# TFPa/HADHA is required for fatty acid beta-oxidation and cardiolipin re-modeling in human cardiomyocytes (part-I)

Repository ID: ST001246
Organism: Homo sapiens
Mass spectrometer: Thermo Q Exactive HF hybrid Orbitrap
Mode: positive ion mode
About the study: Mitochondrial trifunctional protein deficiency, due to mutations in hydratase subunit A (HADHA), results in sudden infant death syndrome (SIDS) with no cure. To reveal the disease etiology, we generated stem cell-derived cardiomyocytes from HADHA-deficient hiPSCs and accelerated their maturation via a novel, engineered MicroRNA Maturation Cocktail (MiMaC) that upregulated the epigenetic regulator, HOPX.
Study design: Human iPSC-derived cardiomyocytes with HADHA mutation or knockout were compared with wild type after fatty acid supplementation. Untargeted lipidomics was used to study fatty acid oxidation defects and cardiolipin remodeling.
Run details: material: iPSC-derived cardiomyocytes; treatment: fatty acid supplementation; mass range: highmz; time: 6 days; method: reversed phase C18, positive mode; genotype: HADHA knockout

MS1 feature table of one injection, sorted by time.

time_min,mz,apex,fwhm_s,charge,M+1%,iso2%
4.33,1680.057,2.4e5,4,1,92,53
4.33,1357.771,6.6e4,4,2,157,-
4.33,1611.042,5.9e4,6,-,-,-
4.33,1758.026,5.7e4,4,1,83,-
4.33,1844.977,5.4e4,5,1,95,89
4.33,1590.066,5.1e4,4,-,-,-
4.33,1631.044,5.0e4,3,-,-,-
4.33,1786.527,4.9e4,3,2,222,-
4.33,1893.994,4.9e4,2,1,90,83
4.33,1828.004,4.4e4,3,-,-,-
4.33,1379.762,4.4e4,2,2,148,-
4.33,1797.519,4.2e4,4,1,88,-
4.33,1841.999,4.1e4,2,-,-,-
4.33,1820.516,4.0e4,2,1,72,107
4.33,1821.015,3.9e4,3,1,108,-
4.33,1347.279,3.8e4,3,2,131,-
4.33,1411.756,3.8e4,2,2,131,-
4.33,1735.540,3.8e4,2,-,-,-
4.33,1836.038,3.5e5,3,1,119,62
4.33,1765.040,2.6e5,3,-,-,-
4.33,1814.556,1.3e5,2,1,80,24
4.33,1692.040,1.2e5,3,1,72,-
4.33,1808.034,1.1e5,3,1,96,-
4.33,1825.548,1.0e5,2,2,113,-
4.33,1382.776,1.0e5,2,2,137,-
4.33,1671.064,8.9e4,3,-,-,-
4.33,1830.020,8.8e4,3,1,119,66
4.33,1789.552,8.7e4,2,1,98,46
4.33,1811.539,7.9e4,2,2,167,-
4.33,1804.072,7.8e4,2,-,-,-
4.33,1803.564,7.2e4,3,1,73,-
4.33,1596.082,6.8e4,3,1,78,45
4.33,1836.537,6.7e4,2,1,92,45
4.33,1800.033,6.4e4,3,2,121,-
4.33,1779.059,5.4e4,2,-,-,-
4.33,1371.786,5.2e4,3,2,158,-
4.33,1715.021,4.9e4,3,-,-,-
4.33,1368.775,4.8e4,2,2,166,-
4.33,1779.560,4.6e4,3,-,-,-
4.33,1764.532,4.5e4,6,1,89,-
4.33,1797.084,3.9e4,2,-,-,-
4.33,1379.771,3.8e4,3,2,170,-
4.34,1775.522,4.6e4,6,2,124,-
4.34,1753.526,4.2e4,5,-,-,-
4.34,1808.523,4.3e4,3,2,238,-
4.35,1721.080,4.2e5,3,1,58,-
4.35,1737.088,6.6e4,3,1,90,-
4.35,1818.078,6.5e4,3,-,-,-
4.35,1619.046,5.0e4,2,1,136,-
4.35,1747.538,4.2e4,4,2,168,-
4.35,1529.078,4.4e5,2,1,107,48
4.35,1706.073,3.1e5,3,1,102,62
4.35,1787.120,2.6e5,3,1,100,56
4.35,1684.090,1.8e5,2,1,94,61
4.35,1434.054,1.7e5,2,1,92,62
4.35,1796.093,1.5e5,3,-,-,-
4.35,1503.063,1.2e5,2,1,91,54
4.35,1669.053,1.2e5,3,1,149,-
4.35,1579.097,1.2e5,2,1,90,61
4.35,1484.068,1.2e5,3,1,97,57
4.35,1665.100,1.2e5,2,1,104,-
4.35,1332.979,9.7e4,3,2,155,-
4.35,1565.062,6.9e4,2,1,103,56
4.35,1575.058,6.8e4,3,1,85,82
4.35,1691.031,6.7e4,4,-,-,-
4.35,1587.038,6.5e4,3,1,83,-
4.35,1419.087,5.4e4,1,1,88,-
4.35,1672.059,5.3e4,3,-,-,-
4.35,1525.042,5.1e4,3,1,94,-
4.35,1291.765,4.6e4,3,1,55,-
4.35,1534.078,4.5e4,3,1,76,60
4.35,1736.538,4.2e4,5,1,111,-
4.35,1701.121,4.0e4,1,-,-,-
4.35,1782.526,3.9e4,3,-,-,-
4.35,1771.553,3.9e4,2,-,-,-
4.35,1604.094,3.7e4,2,-,-,-
4.35,1744.524,3.6e4,6,1,111,-
4.36,1209.746,2.5e5,3,1,79,37
4.36,1560.101,1.5e5,2,1,100,54
4.36,1695.065,7.3e4,4,1,106,72
4.36,1294.279,5.8e4,3,2,122,-
4.36,1709.525,3.7e4,4,-,-,-
4.36,1637.062,4.1e5,3,1,96,52
4.36,1551.060,2.3e5,2,1,94,95
4.36,1659.046,2.2e5,3,1,109,55
4.36,1728.055,1.2e5,4,1,96,84
4.36,1244.784,6.2e4,3,1,75,-
4.36,1819.097,5.0e4,2,-,-,-
4.36,1384.015,4.0e4,2,2,142,-
4.37,1265.710,1.7e5,3,1,76,32
4.37,1718.028,6.6e4,2,1,73,-
4.37,1710.073,6.4e4,3,-,-,-
4.37,1714.011,6.2e4,8,-,-,-
4.37,1603.089,5.7e4,3,-,-,-
4.37,1705.056,5.3e4,4,-,-,-
4.37,1249.958,5.2e4,2,1,66,-
4.37,1736.010,4.8e4,5,-,-,-
4.37,1754.039,4.7e4,4,-,-,-
4.37,1272.812,4.6e4,2,-,-,-
4.37,1689.524,4.5e4,2,-,-,-
